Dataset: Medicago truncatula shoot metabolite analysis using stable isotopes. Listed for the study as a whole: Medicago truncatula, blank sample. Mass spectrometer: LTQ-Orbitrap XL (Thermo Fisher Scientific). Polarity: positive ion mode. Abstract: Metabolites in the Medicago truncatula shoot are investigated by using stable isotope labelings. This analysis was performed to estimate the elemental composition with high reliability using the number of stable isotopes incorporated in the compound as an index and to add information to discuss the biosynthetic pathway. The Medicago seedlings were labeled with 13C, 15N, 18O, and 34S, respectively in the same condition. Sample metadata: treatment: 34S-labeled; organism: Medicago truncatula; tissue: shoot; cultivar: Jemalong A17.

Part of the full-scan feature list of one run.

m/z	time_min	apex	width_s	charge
288.134	18.01	1.1e5	8	-
294.861	18.01	1.1e5	10	3
249.061	18.04	5.1e5	10	1
210.563	18.04	1.8e5	10	-
305.123	18.04	1.3e5	10	-
323.134	18.04	1.3e5	10	-
407.086	18.04	1.2e5	10	-
307.177	18.08	3.9e5	10	1
222.071	18.08	2.3e5	10	-
455.116	18.08	1.9e5	10	-
201.557	18.08	1.3e5	10	-
565.262	18.11	1.3e5	8	-
384.187	18.11	1.2e5	14	-
133.061	18.14	5.3e5	1073	-
180.102	18.14	1.4e5	8	-
173.030	18.14	1.3e5	170	-
369.166	18.18	7.0e5	8	-
305.077	18.18	2.1e5	8	-
391.148	18.18	1.1e5	8	-
163.060	18.21	3.0e5	10	-
295.129	18.21	1.9e5	8	1
145.050	18.21	1.7e5	20	-
379.091	18.21	1.3e5	10	-
176.052	18.21	1.2e5	10	1
314.112	18.21	1.1e5	8	-
382.207	18.24	3.3e5	8	1
365.181	18.24	2.2e5	8	-
387.163	18.24	1.8e5	8	-
359.134	18.24	1.6e5	8	-
203.128	18.24	1.3e5	8	-
197.081	18.24	1.3e5	12	-
185.117	18.24	1.2e5	8	-
381.116	18.24	1.2e5	10	-
427.157	18.27	3.1e5	8	1
470.223	18.27	2.4e5	8	1
457.112	18.27	2.4e5	12	1
453.197	18.27	1.4e5	8	-
475.179	18.27	1.1e5	8	-
292.192	18.27	1.0e5	12	2
331.129	18.31	3.4e5	10	-
364.124	18.35	2.7e5	10	-
237.112	18.35	2.7e5	10	-
228.065	18.35	2.3e5	8	2
400.181	18.35	2.2e5	10	-
299.076	18.35	2.2e5	8	-
595.187	18.35	1.2e5	8	-
427.194	18.38	6.9e5	8	1
405.137	18.38	4.2e5	10	-
222.083	18.38	4.0e5	8	-
191.143	18.38	3.2e5	8	-
387.202	18.38	2.9e5	9	1
425.202	18.38	2.4e5	8	1
530.214	18.38	2.2e5	9	1
369.191	18.38	1.8e5	8	-
207.138	18.38	1.4e5	8	-
303.115	18.38	1.2e5	8	-
351.180	18.38	1.1e5	8	-
547.240	18.38	1.0e5	8	-
370.171	18.41	3.3e5	7	1
295.165	18.41	2.2e5	7	-
335.134	18.41	1.9e5	9	-
375.126	18.41	1.9e5	7	-
317.123	18.41	1.7e5	7	-
341.664	18.41	1.5e5	7	-
281.133	18.41	1.5e5	7	-
438.147	18.41	1.2e5	7	-
744.366	18.41	1.0e5	6	-
344.228	18.44	2.9e5	10	1
294.861	18.44	1.9e5	10	3
471.082	18.46	2.9e5	13	1
331.150	18.46	2.0e5	10	-
407.087	18.46	1.7e5	15	-
433.112	18.46	1.4e5	13	-
368.155	18.46	1.3e5	18	1
433.175	18.46	1.2e5	9	-
433.158	18.46	1.1e5	9	-
244.030	18.46	1.1e5	9	-
457.093	18.46	1.1e5	11	1
231.050	18.49	6.6e5	11	1
497.114	18.49	6.2e5	8	1
793.208	18.49	5.8e5	9	1
774.235	18.49	5.1e5	6	2
479.104	18.49	5.1e5	8	1
368.192	18.49	4.6e5	8	-
829.235	18.49	4.2e5	6	2
571.188	18.49	4.1e5	8	1
613.172	18.49	4.1e5	6	2
471.090	18.49	4.0e5	9	1
314.076	18.49	3.3e5	8	2
668.172	18.49	3.2e5	6	2
645.261	18.49	3.2e5	8	1
553.177	18.49	2.8e5	8	1
468.161	18.49	2.8e5	8	1
935.299	18.49	2.7e5	6	2
719.235	18.49	2.6e5	8	2
108.284	18.49	2.5e5	9	-
990.299	18.49	2.5e5	6	2
683.208	18.49	2.4e5	11	1
664.235	18.49	2.1e5	6	-
466.165	18.49	2.1e5	8	1
461.093	18.49	1.8e5	8	-
307.103	18.49	1.8e5	8	-
361.090	18.49	1.8e5	11	1
450.161	18.49	1.7e5	6	-
903.207	18.49	1.7e5	6	1
105.018	18.49	1.6e5	8	-
589.198	18.49	1.5e5	8	-
1204.416	18.49	1.5e5	6	-
799.226	18.49	1.4e5	9	1
880.800	18.49	1.3e5	6	-
1005.335	18.49	1.2e5	8	1
290.087	18.49	1.1e5	9	-
398.166	18.49	1.1e5	11	-
1115.336	18.49	1.1e5	6	1
909.226	18.49	1.0e5	8	-
367.160	18.51	6.7e5	8	1
342.108	18.51	4.5e5	9	2
173.526	18.51	3.8e5	11	-
503.171	18.51	3.7e5	8	2
433.149	18.51	2.6e5	8	1
515.125	18.51	1.7e5	8	-
305.123	18.51	1.6e5	11	-
401.977	18.51	1.3e5	9	-
384.187	18.51	1.1e5	8	-
689.225	18.51	1.1e5	8	1
341.158	18.51	1.0e5	11	-
433.082	18.51	1.0e5	8	-
344.134	18.54	6.3e5	8	1
546.209	18.54	2.2e5	8	1
389.142	18.54	1.6e5	8	-
401.726	18.54	1.5e5	6	2
349.150	18.54	1.3e5	8	-
361.081	18.54	1.2e5	15	-
182.531	18.54	1.1e5	13	-
340.152	18.54	1.0e5	8	-
337.035	18.54	1.0e5	11	-
888.372	18.56	1.4e5	10	1
349.090	18.56	1.3e5	6	1
893.327	18.56	1.2e5	6	-
456.244	18.59	4.7e5	7	1
239.086	18.59	4.3e5	9	2
295.102	18.59	2.0e5	7	-
307.175	18.59	1.4e5	7	-
312.166	18.59	1.1e5	8	-
367.150	18.62	5.9e5	9	-
335.124	18.62	1.3e5	9	-
547.240	18.62	1.3e5	7	-
400.182	18.62	1.2e5	9	-
389.132	18.62	1.2e5	7	1
238.069	18.62	1.1e5	7	-
327.142	18.65	1.3e5	8	-
322.186	18.65	1.1e5	8	-
350.217	18.65	1.0e5	8	-
406.207	18.69	3.6e5	10	1
186.956	18.69	3.3e5	10	-
158.961	18.69	2.1e5	10	-
411.163	18.69	2.0e5	8	-
138.055	18.69	1.9e5	12	-
209.117	18.69	1.8e5	10	-
361.183	18.69	1.7e5	8	-
131.129	18.69	1.6e5	6	-
339.201	18.69	1.5e5	8	-
356.228	18.69	1.1e5	8	-
419.155	18.69	1.0e5	8	-
125.986	18.72	2.6e5	158	-
424.254	18.72	2.1e5	10	-
1079.099	18.72	2.1e5	8	3
412.218	18.72	2.1e5	10	-
1078.932	18.72	1.5e5	8	3
925.372	18.72	1.2e5	8	-
925.515	18.72	1.2e5	10	-
420.187	18.72	1.1e5	8	-
925.229	18.72	1.1e5	10	-
358.207	18.72	1.1e5	8	-
925.086	18.72	1.0e5	8	-
218.102	18.75	5.3e5	10	1
265.155	18.75	4.2e5	10	1
167.013	18.75	3.5e5	158	-
425.202	18.75	2.9e5	10	1
465.187	18.75	2.5e5	8	1
406.171	18.75	1.3e5	10	-
184.003	18.75	1.3e5	155	-
382.207	18.75	1.1e5	8	-
361.140	18.79	3.2e5	8	-
396.177	18.79	1.4e5	8	-
130.159	18.79	1.2e5	13	-
387.201	18.79	1.1e5	8	-
316.212	18.82	3.2e5	9	1
300.199	18.82	1.6e5	11	2
223.155	18.82	1.2e5	9	-
413.755	18.86	4.6e5	9	2
409.111	18.86	2.2e5	9	-
404.155	18.86	2.0e5	9	-
225.076	18.86	1.4e5	9	-
534.209	18.86	1.1e5	9	-
381.176	18.86	1.1e5	10	-
356.192	18.86	1.1e5	9	-
339.119	18.86	1.1e5	9	-
478.182	18.86	1.0e5	9	-
468.160	18.90	5.7e5	8	1
